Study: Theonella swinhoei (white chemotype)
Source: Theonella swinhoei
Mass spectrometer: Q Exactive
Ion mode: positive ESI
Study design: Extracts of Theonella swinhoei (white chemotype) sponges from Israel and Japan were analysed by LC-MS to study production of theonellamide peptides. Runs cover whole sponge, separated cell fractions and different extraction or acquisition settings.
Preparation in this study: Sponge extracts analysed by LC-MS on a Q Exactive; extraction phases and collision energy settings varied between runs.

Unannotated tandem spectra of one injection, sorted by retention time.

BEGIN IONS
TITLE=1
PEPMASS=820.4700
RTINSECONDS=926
113.060 999
114.063 64
133.086 375
149.096 65
167.071 78
169.101 64
173.060 160
175.076 59
177.091 63
177.112 73
179.107 58
195.102 79
197.117 57
209.133 52
211.148 220
237.128 80
239.128 371
241.143 85
255.138 104
281.154 48
327.160 189
367.212 123
END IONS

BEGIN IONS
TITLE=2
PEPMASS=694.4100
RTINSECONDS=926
149.060 247
151.112 217
153.091 189
167.071 316
169.101 162
173.060 999
175.076 266
177.091 212
177.112 379
179.107 295
195.081 227
195.102 321
197.117 412
217.086 186
239.128 755
241.143 564
285.112 329
295.169 248
323.163 286
369.168 314
413.196 968
414.199 217
END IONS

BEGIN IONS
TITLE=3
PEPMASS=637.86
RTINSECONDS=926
133.086 999
149.060 184
151.075 125
151.112 137
153.091 117
165.073 96
167.071 243
169.101 108
173.060 491
175.076 190
177.112 283
179.107 198
195.080 120
195.101 96
197.117 203
225.112 91
239.127 234
241.087 93
241.143 200
247.112 355
285.111 164
379.175 228
END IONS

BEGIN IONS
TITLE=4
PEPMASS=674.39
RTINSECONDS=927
105.034 167
113.060 999
114.063 65
133.086 267
149.060 30
151.076 40
151.112 34
165.073 35
167.071 30
169.101 24
173.060 100
177.113 46
179.107 36
195.080 30
197.096 31
197.117 41
227.200 34
239.127 35
241.087 28
241.142 37
285.112 45
287.127 30
END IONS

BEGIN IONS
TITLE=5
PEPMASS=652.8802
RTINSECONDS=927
105.034 177
113.060 999
114.063 65
121.101 21
133.086 246
149.060 32
151.075 44
151.112 44
165.073 43
167.070 32
169.101 23
173.060 78
175.076 29
177.113 48
179.107 54
195.081 31
197.118 78
239.127 46
241.086 32
241.143 66
257.117 21
285.112 55
END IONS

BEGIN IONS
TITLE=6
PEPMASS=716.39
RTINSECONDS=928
149.060 150
167.071 262
169.101 220
171.117 150
173.060 999
175.076 262
177.112 347
179.107 186
185.096 153
197.096 209
197.117 234
211.148 317
217.086 198
227.201 275
239.128 390
241.143 306
255.138 166
285.112 214
287.127 319
327.159 242
367.213 222
415.205 156
END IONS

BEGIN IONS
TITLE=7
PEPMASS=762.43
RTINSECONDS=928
113.060 999
114.063 68
121.101 23
133.086 267
149.060 22
149.096 20
151.112 29
153.091 29
167.071 44
169.101 32
171.117 28
173.060 129
175.076 34
177.112 51
179.107 35
197.097 29
197.117 35
217.086 23
239.128 50
241.143 52
287.127 25
367.212 28
END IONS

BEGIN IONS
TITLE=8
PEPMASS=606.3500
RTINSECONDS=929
133.086 999
149.060 130
151.076 165
151.112 153
153.091 111
165.073 171
167.070 223
173.060 386
175.076 257
177.091 113
177.112 258
179.107 243
195.080 160
195.101 197
197.117 395
219.101 97
239.127 367
241.086 212
241.143 387
257.117 117
285.112 380
379.175 120
END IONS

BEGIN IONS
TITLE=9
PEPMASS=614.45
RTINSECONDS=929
133.086 808
143.060 110
149.060 126
151.075 184
153.091 84
165.073 142
167.070 220
169.101 92
173.060 297
175.076 158
177.112 190
179.107 100
195.080 126
197.096 85
197.117 99
225.112 88
227.200 999
228.204 173
239.128 132
241.086 118
285.112 220
379.175 200
END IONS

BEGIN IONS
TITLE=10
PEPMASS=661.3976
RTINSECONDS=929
105.034 203
106.052 23
113.060 999
114.063 68
121.101 24
123.117 25
133.086 308
134.089 22
149.060 26
151.112 38
153.091 31
167.070 55
169.101 25
173.060 106
175.075 36
177.112 51
179.106 51
197.117 46
227.200 32
228.204 20
239.128 45
241.142 37
END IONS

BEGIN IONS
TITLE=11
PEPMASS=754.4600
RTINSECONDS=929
157.086 236
167.071 344
169.101 268
173.060 914
175.076 267
177.112 448
179.107 247
195.081 148
197.117 253
211.148 227
213.091 144
217.086 169
237.129 148
239.127 920
241.143 378
255.138 351
295.169 241
301.145 167
323.163 282
341.175 602
369.166 175
413.196 999
END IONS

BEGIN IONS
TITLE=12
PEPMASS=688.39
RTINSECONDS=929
105.034 213
113.060 999
114.063 67
133.086 299
149.060 30
165.073 29
167.070 46
169.101 43
173.060 111
175.076 33
177.113 53
179.107 39
197.117 31
209.133 29
211.148 164
237.128 31
239.127 42
241.142 30
255.138 84
285.112 30
327.159 144
328.163 32
END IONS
